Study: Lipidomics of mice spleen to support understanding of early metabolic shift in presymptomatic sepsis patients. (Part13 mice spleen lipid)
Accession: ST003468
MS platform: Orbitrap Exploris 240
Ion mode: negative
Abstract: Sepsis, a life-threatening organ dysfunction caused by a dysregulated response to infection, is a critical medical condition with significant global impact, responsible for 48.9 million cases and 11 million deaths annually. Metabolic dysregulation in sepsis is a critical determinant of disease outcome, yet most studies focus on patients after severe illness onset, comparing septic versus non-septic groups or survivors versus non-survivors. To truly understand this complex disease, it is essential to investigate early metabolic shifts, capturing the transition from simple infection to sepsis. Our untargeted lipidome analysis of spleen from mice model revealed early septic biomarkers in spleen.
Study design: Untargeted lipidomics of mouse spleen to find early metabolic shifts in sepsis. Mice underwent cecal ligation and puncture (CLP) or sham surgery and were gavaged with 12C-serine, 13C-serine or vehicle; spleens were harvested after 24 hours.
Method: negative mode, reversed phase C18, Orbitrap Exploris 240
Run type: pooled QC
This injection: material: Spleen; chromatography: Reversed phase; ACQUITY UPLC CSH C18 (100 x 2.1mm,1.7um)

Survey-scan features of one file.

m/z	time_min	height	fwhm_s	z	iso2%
645.992	1.42	1.0e6	8	1	73
544.038	1.42	6.0e5	6	-	-
645.072	1.42	5.3e5	8	-	-
203.074	1.42	5.2e5	6	-	-
1439.276	1.42	4.7e5	6	1	88
620.092	1.42	4.0e5	8	-	-
201.071	1.42	3.7e5	5	-	-
285.065	1.42	3.3e5	4	-	-
445.084	1.43	2.1e6	3	1	22
597.985	1.43	1.8e6	3	1	109
419.050	1.43	1.5e6	4	1	24
491.090	1.43	1.3e6	3	1	25
377.038	1.43	1.2e6	3	-	-
487.112	1.43	1.1e6	5	1	26
983.108	1.43	1.0e6	3	1	-
526.090	1.43	8.7e5	5	1	-
561.041	1.43	7.7e5	5	-	-
590.955	1.43	7.4e5	4	-	-
562.041	1.43	4.9e5	4	-	-
533.118	1.43	4.9e5	5	-	-
610.016	1.43	4.4e5	4	-	-
357.014	1.43	4.4e5	9	-	-
735.996	1.43	3.7e5	3	-	-
407.156	1.43	3.6e5	8	-	-
570.847	1.43	3.3e5	6	-	-
541.099	1.43	3.2e5	5	-	-
434.872	1.43	3.2e5	22	-	-
441.032	1.43	3.2e5	5	-	-
320.886	1.43	3.0e5	5	-	-
590.042	1.45	1.1e6	5	1	40
556.304	1.45	6.8e5	3	-	-
301.006	1.45	5.8e5	4	-	-
609.015	1.45	5.0e5	3	-	-
523.061	1.45	4.6e5	7	-	-
545.039	1.45	3.6e5	5	-	-
993.201	1.46	3.0e6	6	-	-
1015.124	1.46	2.2e6	7	1	41
493.069	1.46	1.6e6	4	1	24
594.014	1.46	6.6e5	9	-	-
658.020	1.46	3.8e5	7	-	-
1438.273	1.46	3.7e5	5	-	-
1012.126	1.47	2.9e6	7	-	-
593.096	1.47	4.5e5	8	-	-
674.026	1.47	3.5e5	8	1	-
505.050	1.48	3.1e5	6	-	-
589.978	1.49	1.6e6	10	1	-
485.338	1.49	7.6e5	4	1	-
623.954	1.49	6.9e5	8	1	44
608.987	1.49	5.8e5	8	1	58
551.087	1.49	5.4e5	7	-	-
621.957	1.49	5.2e5	8	1	-
583.985	1.49	4.6e5	8	1	-
678.977	1.50	1.3e6	3	1	-
478.294	1.50	1.1e6	4	1	-
387.097	1.50	8.6e5	4	1	-
299.026	1.52	8.1e5	4	-	-
591.987	1.52	7.7e5	3	1	32
426.103	1.52	4.3e5	3	1	63
563.033	1.53	2.4e6	5	1	27
637.053	1.53	1.8e6	4	1	27
433.103	1.53	1.5e6	12	1	20
581.957	1.53	1.4e6	5	1	59
549.070	1.53	9.0e5	5	1	18
655.977	1.53	8.9e5	4	1	61
645.948	1.53	5.2e5	3	1	84
666.004	1.53	4.6e5	4	1	-
571.929	1.54	6.9e5	5	1	89
609.059	1.55	1.7e6	3	1	41
627.982	1.55	1.3e6	4	1	71
575.070	1.55	8.3e5	5	1	-
638.011	1.55	6.9e5	4	1	37
493.069	1.56	2.7e6	3	1	24
585.099	1.56	6.5e5	5	1	45
521.083	1.58	2.4e6	5	1	33
371.066	1.58	1.8e6	4	1	19
663.958	1.58	1.8e6	5	1	95
609.035	1.58	1.4e6	4	1	22
653.086	1.58	1.3e6	5	1	-
1054.126	1.58	7.8e5	5	1	81
667.953	1.58	6.5e5	5	1	17
617.934	1.58	5.3e5	5	1	90
1132.104	1.58	4.3e5	4	1	97
602.088	1.58	3.8e5	5	1	30
673.987	1.59	2.2e6	4	1	63
684.015	1.59	1.2e6	4	1	42
711.050	1.59	3.7e5	4	-	-
436.283	1.62	1.1e6	4	1	-
681.096	1.66	1.2e6	5	1	41
700.021	1.66	1.1e6	4	1	75
710.049	1.66	5.3e5	5	-	-
655.976	1.67	1.4e6	7	1	63
666.005	1.67	7.3e5	7	1	34
691.953	1.69	2.2e6	3	1	103
701.982	1.69	1.5e6	3	1	62
521.082	1.69	1.5e6	3	1	29
695.948	1.69	7.6e5	4	1	17
683.921	1.69	7.5e5	5	1	49
681.924	1.69	6.5e5	4	1	-
712.010	1.69	4.4e5	3	1	42
716.034	1.69	3.0e5	3	1	61
462.299	1.71	5.0e5	5	1	-
637.053	1.72	1.9e6	6	1	33
547.092	1.72	1.2e6	4	1	30
431.123	1.72	1.1e6	4	1	19
555.988	1.72	6.5e5	3	1	80
566.017	1.72	5.7e5	4	1	51
477.129	1.72	3.0e5	4	1	-
645.948	1.73	8.7e5	7	1	91
649.943	1.73	3.1e5	7	-	-
533.040	1.74	1.2e6	4	1	21
551.965	1.74	5.5e5	4	1	52
541.936	1.74	3.8e5	4	1	81
585.981	1.78	2.6e6	10	-	-
589.976	1.78	7.7e5	9	1	15
580.084	1.78	5.7e5	10	1	13
636.031	1.81	2.9e6	9	1	32
481.969	1.81	2.6e6	3	1	80
445.079	1.81	1.5e6	3	1	-
506.050	1.81	1.3e6	3	1	50
500.032	1.81	1.2e6	3	1	-
235.926	1.81	1.0e6	3	-	-
249.978	1.81	9.5e5	3	-	-
474.032	1.81	9.1e5	3	-	-
552.009	1.81	8.0e5	3	1	16
490.003	1.81	6.8e5	3	1	-
352.853	1.81	6.5e5	4	-	-
440.027	1.81	6.1e5	4	1	17
541.981	1.81	5.9e5	4	1	47
225.897	1.81	5.6e5	3	-	-
221.025	1.81	5.6e5	8	-	-
485.964	1.81	5.4e5	3	1	-
604.043	1.81	5.4e5	3	1	-
239.949	1.81	5.1e5	3	-	-
594.014	1.81	4.5e5	6	1	-
674.026	1.81	4.4e5	2	-	-
215.868	1.81	4.0e5	23	-	-
619.016	1.81	3.6e5	6	1	33
592.022	1.81	3.3e5	3	-	-
464.003	1.81	3.1e5	3	-	-
487.126	1.81	3.1e5	3	1	-
532.020	1.81	3.1e5	3	-	-
684.014	1.82	3.5e5	3	-	-
371.066	1.83	1.3e6	6	1	17
357.013	1.83	1.1e6	4	1	18
655.060	1.83	1.1e6	3	1	38
449.043	1.83	8.6e5	3	1	22
673.985	1.83	6.5e5	4	1	65
573.091	1.83	6.4e5	4	1	67
563.069	1.83	4.9e5	4	1	30
665.956	1.83	4.1e5	3	1	44
521.082	1.83	4.0e5	5	-	-
581.994	1.83	3.4e5	5	1	75
447.063	1.84	2.7e6	4	1	24
661.979	1.84	9.7e5	5	1	64
651.107	1.84	5.6e5	5	1	-
710.050	1.84	5.0e5	10	1	40
702.019	1.84	5.0e5	7	-	-
653.080	1.85	5.5e5	4	1	-
672.007	1.85	4.6e5	4	1	-
701.021	1.85	4.0e5	6	-	-
727.101	1.86	3.1e5	6	1	37
207.837	1.87	3.5e5	26	-	-
645.948	1.88	1.6e6	3	1	93
666.005	1.88	1.6e6	5	1	40
649.943	1.88	5.7e5	3	1	18
205.840	1.88	3.2e5	24	-	-
683.072	1.91	3.3e5	4	1	48
702.000	1.91	3.0e5	3	1	70
210.950	1.93	6.7e5	28	-	-
256.955	1.93	6.6e5	29	-	-
219.845	1.93	5.6e5	24	-	-
221.842	1.95	3.9e5	24	-	-
341.049	1.95	3.1e5	24	-	-
1050.170	1.98	6.1e5	3	1	68
667.116	1.98	3.5e5	10	-	-
367.185	1.98	3.3e5	3	-	-
674.024	1.99	1.4e6	11	-	-
300.026	1.99	1.3e6	3	-	-
301.023	1.99	9.5e5	3	-	-
695.976	1.99	9.1e5	10	1	107
699.971	1.99	6.1e5	6	1	-
1123.193	1.99	4.9e5	8	-	-
1159.170	1.99	4.2e5	6	-	-
731.040	1.99	4.1e5	8	-	-
507.121	2.00	1.8e6	4	1	37
572.112	2.00	1.8e6	8	-	-
447.064	2.00	1.1e6	6	-	-
664.060	2.00	9.2e5	7	-	-
431.032	2.00	8.9e5	5	1	33
701.086	2.00	7.4e5	8	-	-
521.082	2.00	7.2e5	5	1	-
683.005	2.00	5.7e5	11	-	-
702.086	2.00	5.5e5	8	-	-
666.061	2.00	4.9e5	6	-	-
720.092	2.00	3.8e5	6	-	-
617.115	2.00	3.5e5	5	-	-
618.057	2.00	3.5e5	6	-	-
663.995	2.01	2.5e6	10	1	23
298.046	2.01	2.4e6	5	-	-
573.109	2.01	2.4e6	8	-	-
